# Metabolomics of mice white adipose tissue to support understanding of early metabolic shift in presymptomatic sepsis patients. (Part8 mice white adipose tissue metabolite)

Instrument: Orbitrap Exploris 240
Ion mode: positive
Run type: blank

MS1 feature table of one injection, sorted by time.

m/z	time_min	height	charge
183.050	6.30	1.3e5	-
197.066	6.30	1.2e5	-
191.017	6.30	8.9e4	-
165.040	6.30	5.7e4	-
248.149	6.30	4.8e4	-
179.056	6.30	4.3e4	-
94.065	6.30	3.1e4	-
129.048	6.30	2.9e4	-
499.827	6.30	2.7e4	-
70.048	6.30	2.4e4	-
227.175	6.32	3.5e5	1
330.212	6.32	2.1e5	-
341.181	6.32	1.4e5	-
263.149	6.32	5.8e4	-
148.973	6.32	4.1e4	-
169.086	6.33	3.1e5	-
199.144	6.33	1.4e5	-
236.165	6.33	3.8e4	-
141.031	6.33	2.6e4	-
172.097	6.33	2.5e4	-
183.102	6.34	4.2e5	1
187.097	6.34	1.3e5	-
204.123	6.34	1.2e5	-
152.020	6.34	1.1e5	-
284.170	6.34	1.0e5	-
266.147	6.34	1.0e5	-
267.144	6.34	9.8e4	-
154.123	6.34	7.0e4	-
244.166	6.34	6.3e4	-
201.112	6.34	5.3e4	-
394.831	6.34	2.5e4	-
239.137	6.35	2.1e5	-
173.081	6.35	2.5e4	-
418.265	6.36	2.7e5	1
172.133	6.36	2.1e5	-
211.094	6.36	6.7e4	-
112.112	6.36	5.8e4	-
140.107	6.36	4.0e4	-
163.039	6.36	3.4e4	-
134.997	6.36	3.2e4	-
71.086	6.36	2.8e4	-
225.110	6.37	9.8e4	-
287.081	6.37	8.8e4	-
342.170	6.37	4.9e4	-
577.708	6.37	2.5e4	-
416.213	6.38	3.1e5	-
128.131	6.38	1.1e5	-
253.165	6.40	4.3e5	-
102.091	6.40	1.3e5	-
283.213	6.40	1.1e5	-
199.097	6.40	7.4e4	-
181.086	6.40	5.8e4	-
122.009	6.40	3.7e4	-
216.123	6.40	3.6e4	-
197.128	6.41	6.8e4	-
278.233	6.42	1.3e5	-
237.133	6.42	5.7e4	-
246.206	6.42	4.7e4	-
448.275	6.42	4.0e4	-
266.175	6.42	2.5e4	-
112.076	6.42	2.4e4	-
211.144	6.43	9.9e4	-
374.239	6.44	1.5e5	-
207.099	6.44	6.6e4	-
175.090	6.44	6.0e4	-
122.974	6.44	3.2e4	-
298.186	6.44	3.0e4	-
279.134	6.45	1.6e5	-
117.102	6.45	2.9e4	-
137.096	6.45	2.8e4	-
197.079	6.45	2.6e4	-
156.102	6.47	2.3e5	-
462.291	6.47	1.2e5	-
298.097	6.47	1.0e5	-
174.112	6.47	9.4e4	-
139.075	6.47	8.1e4	-
270.191	6.47	5.7e4	-
122.060	6.47	4.0e4	-
650.359	6.48	8.7e4	3
472.780	6.48	3.5e4	-
243.195	6.48	3.0e4	-
237.221	6.48	2.9e4	-
328.196	6.49	1.8e5	-
460.239	6.49	1.6e5	-
222.149	6.49	1.5e5	-
189.112	6.49	5.1e4	-
243.122	6.49	4.7e4	-
190.159	6.49	4.5e4	-
734.198	6.49	3.6e4	-
331.889	6.49	3.2e4	-
162.128	6.49	2.4e4	-
154.086	6.49	2.4e4	-
151.061	6.49	2.4e4	-
158.118	6.50	1.2e5	-
179.128	6.50	8.3e4	-
636.160	6.50	7.6e4	-
180.099	6.50	4.9e4	-
203.053	6.50	4.2e4	-
277.201	6.50	3.9e4	-
212.127	6.50	3.6e4	-
